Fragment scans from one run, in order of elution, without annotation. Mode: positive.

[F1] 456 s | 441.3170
| MZ | int |
| --- | --- |
| 441.320 | 999 |
| 439.333 | 329 |
| 405.108 | 104 |
| 398.210 | 76 |
| 374.198 | 89 |
| 342.150 | 91 |
| 323.274 | 78 |
| 234.016 | 68 |
| 199.152 | 105 |
| 177.165 | 82 |

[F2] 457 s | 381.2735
| MZ | int |
| --- | --- |
| 381.276 | 999 |
| 379.289 | 46 |
| 338.975 | 20 |
| 335.170 | 56 |
| 300.793 | 20 |
| 192.081 | 51 |

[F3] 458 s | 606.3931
| MZ | int |
| --- | --- |
| 606.398 | 999 |
| 604.393 | 320 |
| 547.328 | 289 |
| 540.854 | 247 |
| 540.352 | 295 |
| 419.345 | 298 |
| 405.234 | 264 |
| 351.228 | 469 |
| 221.149 | 354 |
| 123.043 | 292 |

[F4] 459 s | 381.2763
| MZ | int |
| --- | --- |
| 381.275 | 999 |
| 379.306 | 35 |
| 379.210 | 73 |
| 361.186 | 65 |
| 331.228 | 63 |
| 267.042 | 31 |
| 233.161 | 74 |
| 222.091 | 111 |
| 109.063 | 70 |

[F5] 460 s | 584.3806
| MZ | int |
| --- | --- |
| 584.380 | 999 |
| 581.903 | 325 |
| 576.774 | 197 |
| 395.252 | 212 |
| 323.151 | 201 |
| 321.238 | 164 |
| 295.151 | 216 |
| 288.079 | 172 |
| 229.199 | 189 |
| 133.105 | 214 |

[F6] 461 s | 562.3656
| MZ | int |
| --- | --- |
| 560.133 | 903 |
| 559.364 | 730 |
| 559.132 | 999 |
| 547.495 | 894 |
| 404.753 | 586 |
| 347.680 | 605 |
| 283.159 | 682 |
| 263.134 | 653 |
| 188.102 | 778 |
| 106.045 | 884 |

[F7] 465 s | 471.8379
| MZ | int |
| --- | --- |
| 469.321 | 872 |
| 362.190 | 567 |
| 360.158 | 560 |
| 350.194 | 843 |
| 247.174 | 588 |
| 188.102 | 999 |
| 182.991 | 546 |
| 179.180 | 602 |
| 178.162 | 623 |
| 151.079 | 652 |

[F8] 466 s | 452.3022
| MZ | int |
| --- | --- |
| 452.302 | 999 |
| 438.267 | 67 |
| 427.276 | 122 |
| 408.410 | 66 |
| 405.868 | 80 |
| 393.300 | 62 |
| 341.222 | 81 |
| 329.185 | 90 |
| 155.187 | 97 |
| 99.116 | 64 |

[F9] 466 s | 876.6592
| MZ | int |
| --- | --- |
| 876.669 | 999 |
| 860.624 | 174 |
| 416.787 | 223 |
| 414.263 | 144 |
| 357.241 | 276 |
| 329.263 | 214 |
| 221.131 | 163 |
| 177.109 | 180 |
| 133.087 | 274 |
| 89.057 | 148 |

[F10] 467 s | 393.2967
| MZ | int |
| --- | --- |
| 393.300 | 999 |
| 377.201 | 60 |
| 362.171 | 81 |
| 331.209 | 56 |
| 284.817 | 66 |
| 283.168 | 57 |
| 265.168 | 82 |
| 241.219 | 57 |
| 113.132 | 88 |

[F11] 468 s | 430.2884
| MZ | int |
| --- | --- |
| 430.287 | 999 |
| 428.290 | 190 |
| 415.057 | 158 |
| 381.213 | 150 |
| 374.244 | 250 |
| 367.336 | 202 |
| 305.156 | 130 |
| 267.808 | 213 |
| 161.136 | 250 |
| 138.987 | 279 |

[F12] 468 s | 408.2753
| MZ | int |
| --- | --- |
| 408.278 | 999 |
| 406.325 | 266 |
| 406.278 | 337 |
| 388.330 | 282 |
| 364.199 | 266 |
| 313.147 | 259 |
| 227.056 | 337 |
| 220.134 | 262 |
| 140.041 | 717 |
| 140.000 | 345 |

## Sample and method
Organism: Homo sapiens
Instrument: maXis
Preparation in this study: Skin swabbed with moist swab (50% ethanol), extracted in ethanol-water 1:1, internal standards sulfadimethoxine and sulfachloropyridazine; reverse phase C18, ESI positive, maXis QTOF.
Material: facial skin swab
Extract: ethanol-water 1:1
Clinical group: healthy
Method: C18 reverse phase, ESI positive, maXis
Data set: Shiseido skin samples
Keywords: skin, beauty products
